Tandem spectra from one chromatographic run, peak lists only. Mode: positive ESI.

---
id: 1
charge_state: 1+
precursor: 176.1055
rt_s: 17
mz_array: [82.0531,83.0617,87.0454,88.0229,93.0459,94.0538,95.0618,108.0696,120.0570,134.0712,135.0792,150.0551,161.0832,176.1055]
intensity_array: [56,16,6,20,6,18,17,15,6,50,100,60,7,85]

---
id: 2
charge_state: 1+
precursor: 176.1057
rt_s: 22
mz_array: [82.0539,88.0229,93.0457,94.0539,95.0616,107.0867,108.0695,116.0723,134.0714,135.0793,145.0299,150.0549,161.0833,176.1056]
intensity_array: [30,19,13,24,9,6,20,6,46,100,5,60,5,53]

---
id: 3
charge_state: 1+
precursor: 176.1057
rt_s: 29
mz_array: [82.0497,82.0540,83.0614,88.0231,93.0462,94.0539,95.0616,108.0698,122.0614,130.0885,134.0714,135.0792,150.0550,176.1056]
intensity_array: [6,35,16,27,21,12,9,36,7,5,61,100,57,58]

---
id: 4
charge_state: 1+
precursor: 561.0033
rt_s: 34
mz_array: [161.0140,186.9913,205.0020,212.9736,223.0147,230.9608,230.9849,248.9918,249.9985,267.0068,343.0003,368.9880,386.9963,404.9980]
intensity_array: [11,71,88,10,5,6,48,100,6,12,5,5,42,34]

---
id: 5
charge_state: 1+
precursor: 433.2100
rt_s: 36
mz_array: [83.0506,111.0444,122.0978,129.0562,155.0703,156.0738,173.0808,178.0530,191.1095,217.1074,219.1046,237.1156,389.1804,433.2089]
intensity_array: [7,12,5,5,100,9,18,5,6,12,6,6,10,31]

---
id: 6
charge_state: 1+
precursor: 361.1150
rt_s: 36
mz_array: [85.0290,127.0408,145.0514,147.0442,163.0411,164.0340,169.0286,182.0448,200.0948,215.0529,275.1102,317.1204,318.1242,361.1117]
intensity_array: [15,10,9,13,11,63,7,21,6,10,11,53,11,100]

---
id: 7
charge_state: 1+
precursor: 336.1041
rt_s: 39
mz_array: [78.9159,85.0296,88.0762,88.1136,105.0716,122.0977,127.0405,138.0562,148.0412,163.0412,173.0730,174.0935,336.1053]
intensity_array: [1,2,15,8,1,1,2,1,5,7,2,2,100]

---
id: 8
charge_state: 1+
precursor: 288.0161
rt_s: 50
mz_array: [90.9487,90.9779,158.9760,163.0414,176.9867,181.9900,200.9876,218.9977,224.0036,242.0141,249.0313,265.0042,267.0415,285.0523]
intensity_array: [8,18,38,23,18,60,100,16,20,23,20,10,10,9]

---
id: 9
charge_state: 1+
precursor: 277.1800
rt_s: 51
mz_array: [87.0446,88.0771,149.0255,158.0831,158.9987,163.0411,164.0365,172.0968,173.1026,177.0093,186.9938,197.9879,225.9837,230.9838]
intensity_array: [53,10,8,5,6,7,9,100,11,5,5,9,4,4]

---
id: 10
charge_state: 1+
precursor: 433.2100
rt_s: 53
mz_array: [83.0505,111.0446,127.0766,129.0564,155.0702,156.0739,173.0808,191.1080,193.0880,217.1103,237.1161,366.0874,389.1803,433.2082]
intensity_array: [6,13,2,6,100,11,22,2,3,15,6,6,10,34]

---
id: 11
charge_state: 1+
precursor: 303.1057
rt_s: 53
mz_array: [85.0301,97.0295,101.0613,102.0929,103.0961,123.1179,127.0404,140.0726,142.0880,163.0410,184.0983,197.8109,253.8837,303.1054]
intensity_array: [7,9,26,78,7,19,9,6,29,27,8,6,7,100]

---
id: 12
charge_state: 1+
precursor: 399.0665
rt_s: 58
mz_array: [85.0296,90.9777,127.0406,152.0725,163.0390,194.0842,212.0935,219.0245,225.0136,260.0951,267.0282,284.9908,370.0863,381.0610]
intensity_array: [18,9,25,18,100,24,10,7,74,10,18,15,9,8]

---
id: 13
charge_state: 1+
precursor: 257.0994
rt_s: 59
mz_array: [123.1185,145.0362,147.0331,161.0136,163.0388,169.0347,170.0390,171.0345,185.0148,187.0480,188.0499,189.0457,249.0317,257.0992]
intensity_array: [11,7,6,11,100,28,17,22,14,19,16,15,6,66]

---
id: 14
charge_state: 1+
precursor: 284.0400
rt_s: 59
mz_array: [81.0709,89.0611,133.0872,135.0454,143.0023,145.0294,161.0133,163.0389,164.0445,185.0143,189.0091,205.0045,239.1522,267.0432]
intensity_array: [4,17,6,14,4,5,6,100,12,10,5,6,17,13]

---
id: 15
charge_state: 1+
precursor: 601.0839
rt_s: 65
mz_array: [135.0454,145.0302,163.0389,164.0442,234.9723,252.9839,303.0013,326.9998,330.9972,363.0216,391.0188,409.0212,410.0319,427.0351]
intensity_array: [5,7,100,10,13,17,14,4,13,6,5,32,12,5]

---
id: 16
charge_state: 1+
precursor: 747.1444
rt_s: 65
mz_array: [135.0449,145.0303,163.0390,185.0226,231.0111,237.0109,255.0205,273.0309,307.2218,377.0917,393.0533,394.0521,411.0691,429.0783]
intensity_array: [7,5,100,12,71,22,19,7,5,27,29,6,22,30]

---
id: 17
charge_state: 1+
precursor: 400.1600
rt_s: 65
mz_array: [79.0556,81.0711,85.0299,109.0295,127.0406,145.0303,152.0719,163.0389,164.0444,166.0879,176.0728,177.0567,194.0835,260.0946]
intensity_array: [4,4,12,6,15,11,5,100,12,5,3,20,11,6]

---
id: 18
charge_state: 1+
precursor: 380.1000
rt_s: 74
mz_array: [135.0458,145.0302,163.0390,177.0565,218.0449,240.2653,380.0949]
intensity_array: [5,5,57,7,14,4,100]

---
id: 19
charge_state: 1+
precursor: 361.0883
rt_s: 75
mz_array: [85.0295,97.0297,137.0848,147.0460,150.0927,163.0193,163.0404,164.0341,166.0864,169.0259,200.0946,215.0526,299.9991,343.0853]
intensity_array: [14,9,8,100,8,8,26,9,48,60,41,76,8,13]

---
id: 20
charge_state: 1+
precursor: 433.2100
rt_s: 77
mz_array: [83.0506,111.0444,127.0771,155.0702,156.0739,173.0811,177.0936,191.1093,193.0884,217.1104,219.1014,237.1120,389.1828,433.2073]
intensity_array: [9,15,5,100,10,23,5,5,5,13,10,15,12,41]

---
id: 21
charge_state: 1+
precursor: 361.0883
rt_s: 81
mz_array: [85.0295,137.0848,145.0502,147.0459,148.0487,152.0720,163.0405,166.0862,169.0260,197.0444,200.0916,215.0559,216.0584,343.0833]
intensity_array: [10,11,7,100,7,10,17,68,76,19,57,96,7,9]

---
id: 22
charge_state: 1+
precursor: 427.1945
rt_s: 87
mz_array: [85.0297,127.0403,128.9919,145.0509,147.0459,176.0737,251.8982,368.6841,427.1935]
intensity_array: [4,4,2,5,17,3,3,3,100]

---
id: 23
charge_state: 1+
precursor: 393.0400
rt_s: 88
mz_array: [135.0454,145.0299,147.0456,149.0233,150.0287,163.0389,164.0427,167.0358,185.0236,204.0284,230.9895,231.0110,232.0144,393.0440]
intensity_array: [2,6,1,22,13,53,7,2,17,2,6,100,8,8]

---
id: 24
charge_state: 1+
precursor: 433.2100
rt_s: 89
mz_array: [83.0505,111.0444,155.0703,156.0738,173.0809,177.0933,179.0730,191.1067,193.0859,217.1072,219.1017,237.1118,389.1801,433.2093]
intensity_array: [11,13,100,10,22,7,6,12,10,16,18,30,10,31]

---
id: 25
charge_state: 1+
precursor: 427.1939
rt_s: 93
mz_array: [85.0296,119.0503,127.0403,147.0442,163.0408,427.1937]
intensity_array: [1,1,1,12,1,100]

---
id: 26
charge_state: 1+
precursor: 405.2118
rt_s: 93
mz_array: [147.0440,177.0572,178.0524,180.0654,189.1279,191.1069,207.1379,208.0637,209.0639,209.1174,225.1484,226.0710,227.1315,259.1110]
intensity_array: [16,9,9,13,14,9,31,100,14,16,21,15,10,10]

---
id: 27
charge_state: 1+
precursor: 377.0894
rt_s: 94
mz_array: [102.0924,147.0442,163.0280,163.0411,169.0273,178.0498,179.0531,185.0237,196.0621,197.0442,215.0564,231.0110,359.0759,377.0848]
intensity_array: [5,42,6,23,8,33,33,15,5,6,18,38,6,100]

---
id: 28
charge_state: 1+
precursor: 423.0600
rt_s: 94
mz_array: [119.0506,143.0027,147.0441,148.0485,163.0410,221.0145,225.0626,239.0225,251.9753,257.0367,307.0555,315.0225,333.0333,395.0696]
intensity_array: [10,7,100,8,9,7,7,54,26,25,26,18,32,8]

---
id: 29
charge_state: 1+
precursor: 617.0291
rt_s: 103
mz_array: [131.0031,149.0140,150.9936,158.9964,163.0389,177.0072,209.0003,221.0002,237.0070,255.0180,264.9867,282.9967,322.9975,454.9975]
intensity_array: [15,16,25,19,100,29,16,24,63,31,42,25,16,63]

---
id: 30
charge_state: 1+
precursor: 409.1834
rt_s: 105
mz_array: [133.1023,145.0296,147.0453,163.0391,177.0569,185.0303,185.0449,201.0387,203.0526,229.1198,230.1265,231.1385,248.0528,249.0584]
intensity_array: [7,8,8,55,19,7,29,9,95,77,9,8,100,8]

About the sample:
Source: Zea mays
Mass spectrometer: Q-Exactive
Method: Q-Exactive LC-MS/MS
Health: healthy
Data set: 3D-Maize I
